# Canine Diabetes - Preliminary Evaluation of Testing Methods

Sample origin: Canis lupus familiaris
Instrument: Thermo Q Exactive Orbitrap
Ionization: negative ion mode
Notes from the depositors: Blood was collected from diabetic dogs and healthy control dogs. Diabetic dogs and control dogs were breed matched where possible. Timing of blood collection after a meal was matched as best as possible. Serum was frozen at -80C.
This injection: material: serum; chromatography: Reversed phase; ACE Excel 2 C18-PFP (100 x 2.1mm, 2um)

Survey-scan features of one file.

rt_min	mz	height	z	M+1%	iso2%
0.78	294.0369	1.2e5	-	-	-
0.78	189.0519	1.2e5	-	-	-
0.78	154.9283	1.1e5	-	-	-
0.78	138.8753	4.1e5	-	-	-
0.78	286.0669	3.7e5	-	-	-
0.78	437.0410	2.1e5	-	-	-
0.78	125.0244	2.0e5	-	-	-
0.78	176.0931	1.9e5	-	-	-
0.78	283.9877	1.5e5	-	-	-
0.78	221.9508	1.4e5	-	-	-
0.78	204.9055	1.4e5	-	-	-
0.78	189.0413	9.8e4	-	-	-
0.78	196.9861	9.5e4	-	-	-
0.79	148.9437	5.7e5	-	-	-
0.79	154.9188	3.5e5	-	-	-
0.79	494.1646	1.1e5	-	-	-
0.79	144.0383	1.1e5	-	-	-
0.79	267.9653	1.0e5	-	-	-
0.79	245.0428	5.4e5	-	-	-
0.79	264.0835	5.1e5	-	-	-
0.79	164.8360	4.8e5	-	-	-
0.79	201.8021	4.3e5	-	-	-
0.79	194.9858	2.7e5	-	-	-
0.79	166.0287	2.0e5	-	-	-
0.79	193.8154	1.7e5	-	-	-
0.79	238.9607	1.5e5	-	-	-
0.79	260.1251	1.5e5	-	-	-
0.79	140.8723	1.3e5	-	-	-
0.79	158.8468	1.1e5	-	-	-
0.79	250.9719	1.1e5	-	-	-
0.79	311.0736	1.0e5	-	-	-
0.79	213.9848	8.9e4	-	-	-
0.79	258.9233	7.6e4	-	-	-
0.79	143.0464	7.6e4	-	-	-
0.79	387.0408	7.6e4	-	-	-
0.79	431.1041	5.4e5	1	19	-
0.79	271.0673	2.0e5	-	-	-
0.79	208.0542	2.0e5	-	-	-
0.79	74.9612	1.5e5	-	-	-
0.79	293.0726	1.2e5	-	-	-
0.79	236.9627	9.9e4	-	-	-
0.79	78.9854	9.9e4	-	-	-
0.79	368.0510	7.9e4	-	-	-
0.79	332.1324	7.7e4	-	-	-
0.80	266.9811	2.4e5	-	-	-
0.80	89.0097	2.2e5	-	-	-
0.80	247.0068	1.6e5	-	-	-
0.80	134.0126	1.3e5	-	-	-
0.80	111.0198	1.1e5	-	-	-
0.80	485.1296	9.0e4	-	-	-
0.80	132.9464	8.2e4	-	-	-
0.80	335.0567	7.5e4	-	-	-
0.80	308.0987	5.0e5	1	19	46
0.80	225.0252	4.6e5	-	-	-
0.80	102.0558	3.2e5	-	-	-
0.80	188.0313	3.1e5	-	-	-
0.80	112.0153	1.8e5	-	-	-
0.80	119.9471	1.5e5	-	-	-
0.80	155.0213	1.3e5	-	-	-
0.80	312.0899	9.3e4	-	-	-
0.80	351.0571	9.2e4	-	-	-
0.80	115.9988	7.9e4	-	-	-
0.80	158.0336	5.3e5	-	-	-
0.80	702.2931	9.4e4	-	-	-
0.80	272.9540	7.8e4	-	-	-
0.81	97.0040	5.2e5	-	-	-
0.81	132.8679	2.9e5	-	-	-
0.81	140.0100	2.2e5	-	-	-
0.81	156.0293	2.1e5	-	-	-
0.81	544.2506	1.6e5	1	18	27
0.81	427.1708	1.1e5	-	-	-
0.81	148.0252	9.4e4	-	-	-
0.81	214.0389	2.2e5	-	-	-
0.81	326.0913	1.1e5	-	-	-
0.82	296.1125	7.6e4	-	-	-
0.82	235.0097	1.8e5	-	-	-
0.82	310.0775	1.0e5	-	-	-
0.82	297.0463	7.9e4	-	-	-
0.82	184.0745	4.5e5	1	8	30
0.82	189.0879	2.1e5	-	-	-
0.82	310.1142	9.3e4	-	-	-
0.82	228.0545	7.8e4	-	-	-
0.82	290.0548	7.7e4	-	-	-
0.83	82.9537	4.5e5	-	-	-
0.83	194.1032	4.4e5	1	11	-
0.83	228.0643	1.4e5	-	-	-
0.83	152.9863	1.3e5	-	-	-
0.83	168.0335	9.0e4	-	-	-
0.83	632.2043	8.1e4	1	41	-
0.83	157.0117	2.5e5	-	-	-
0.83	253.0198	1.1e5	-	-	-
0.83	285.0826	9.0e4	-	-	-
0.83	173.0075	8.8e4	-	-	-
0.83	71.0131	4.5e5	-	-	-
0.83	273.1204	2.9e5	1	14	-
0.83	200.0413	2.5e5	-	-	-
0.83	84.9507	1.6e5	-	-	-
0.83	216.0101	9.1e4	-	-	-
0.84	72.9925	6.4e5	-	-	-
0.84	164.9271	4.0e5	-	-	-
